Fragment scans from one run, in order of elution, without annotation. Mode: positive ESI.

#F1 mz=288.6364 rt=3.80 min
Mz = [86.0982, 98.9836, 104.1046, 124.9986, 136.9291, 140.9842, 142.9803, 154.9433, 162.9474, 172.9512, 184.0733, 198.9662, 224.0026, 240.1003]
int = [54, 19, 48, 60, 25, 26, 17, 24, 22, 20, 100, 25, 21, 17]

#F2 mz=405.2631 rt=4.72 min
Mz = [79.0226, 105.0711, 105.9339, 107.0501, 107.0845, 115.9677, 117.0714, 128.0642, 134.9946, 161.1316, 172.9558, 195.0518, 262.1512, 405.2611]
int = [7, 13, 8, 8, 12, 9, 8, 8, 9, 8, 9, 12, 8, 100]

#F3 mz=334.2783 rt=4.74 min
Mz = [79.0221, 81.0179, 84.0639, 88.0760, 91.0566, 117.9955, 131.0018, 133.1037, 140.9902, 149.0152, 198.8741, 256.2668, 257.2757, 332.2317]
int = [100, 14, 10, 21, 17, 9, 14, 20, 10, 11, 13, 78, 10, 12]

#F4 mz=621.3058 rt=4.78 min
Mz = [79.0541, 81.0689, 91.0536, 93.0707, 95.0850, 98.9853, 105.0694, 109.0271, 119.0848, 154.1240, 155.0116, 184.0737, 203.1802, 361.2766]
int = [89, 72, 80, 46, 25, 72, 54, 38, 40, 42, 34, 33, 25, 100]

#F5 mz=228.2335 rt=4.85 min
Mz = [74.9360, 76.9500, 79.0521, 81.0728, 84.0828, 93.9584, 116.1113, 116.9722, 117.9775, 118.9650, 121.0979, 169.9887, 199.0306, 228.2336]
int = [10, 8, 22, 10, 15, 9, 9, 11, 7, 15, 7, 9, 8, 100]

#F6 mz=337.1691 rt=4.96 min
Mz = [91.0563, 116.9839, 130.9993, 132.9957, 134.9966, 140.9875, 143.0023, 144.9948, 166.9981, 171.0017, 179.0171, 189.0073, 198.9998, 335.2215]
int = [30, 30, 90, 33, 59, 100, 33, 33, 52, 46, 31, 35, 54, 33]

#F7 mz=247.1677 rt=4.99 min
Mz = [80.0475, 92.0584, 93.0698, 98.9878, 120.0910, 124.0875, 133.0926, 135.9915, 136.9540, 148.0637, 149.1285, 153.9961, 159.9765, 206.9701]
int = [7, 9, 16, 9, 10, 100, 8, 8, 12, 9, 9, 9, 8, 9]

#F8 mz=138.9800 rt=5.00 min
Mz = [78.8909, 79.0225, 81.0440, 86.0056, 98.9609, 115.9643, 116.9723, 121.0393, 126.9682]
int = [9, 100, 16, 16, 11, 17, 31, 35, 30]

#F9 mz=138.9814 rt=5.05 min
Mz = [79.0217, 79.0500, 115.9637, 116.9723, 117.0483, 117.9337, 121.0417, 134.9776, 134.9940]
int = [100, 5, 23, 24, 19, 10, 12, 9, 11]

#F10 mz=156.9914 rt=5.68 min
Mz = [74.9379, 76.9325, 79.0220, 83.0587, 92.9478, 93.9452, 94.9442, 102.9430, 104.9385, 110.9602, 115.9648, 116.0650, 116.9720, 133.9755]
int = [70, 16, 24, 7, 100, 7, 16, 15, 8, 20, 31, 7, 16, 10]

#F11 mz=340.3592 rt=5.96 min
Mz = [88.0772, 105.0446, 107.0838, 130.9830, 131.0719, 131.9994, 163.0058, 166.0119, 177.0212, 190.9199, 207.1573, 267.1655, 298.3186, 340.3574]
int = [36, 10, 7, 7, 9, 7, 9, 12, 13, 8, 8, 8, 8, 100]

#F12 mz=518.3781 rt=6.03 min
Mz = [95.0864, 147.1172, 173.0352, 184.0722, 249.0674, 250.0719, 305.1305, 306.1351, 337.2744, 361.1936, 362.1991, 417.2598, 418.2621, 473.3134]
int = [6, 16, 25, 7, 100, 15, 73, 14, 6, 73, 15, 28, 7, 10]

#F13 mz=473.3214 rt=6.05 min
Mz = [91.0513, 105.0458, 147.1129, 173.0375, 174.0416, 249.0685, 250.0704, 282.8639, 305.1324, 306.1318, 361.1938, 362.2059, 417.2550, 473.3221]
int = [8, 11, 7, 38, 7, 100, 14, 5, 55, 8, 88, 14, 21, 11]

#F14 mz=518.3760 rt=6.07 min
Mz = [91.0571, 147.1172, 173.0375, 249.0682, 250.0701, 305.1303, 306.1387, 337.2711, 361.1931, 362.1975, 417.2540, 418.2612, 473.3203, 474.3216]
int = [5, 12, 13, 100, 20, 76, 8, 8, 93, 21, 43, 17, 33, 5]

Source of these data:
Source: Mus musculus
Acquired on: maXis
Study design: Mice were infected with Leishmania major in the footpad, and infected and uninfected footpad tissue was collected to profile host metabolite changes in cutaneous leishmaniasis. Tissue was extracted with aqueous and organic solvents and analysed by untargeted LC-MS/MS.
Sample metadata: material: footpad tissue
Study: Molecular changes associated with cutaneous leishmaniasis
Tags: Leishmania major, cutaneous leishmaniasis, footpads, cell culture, parasite
MassIVE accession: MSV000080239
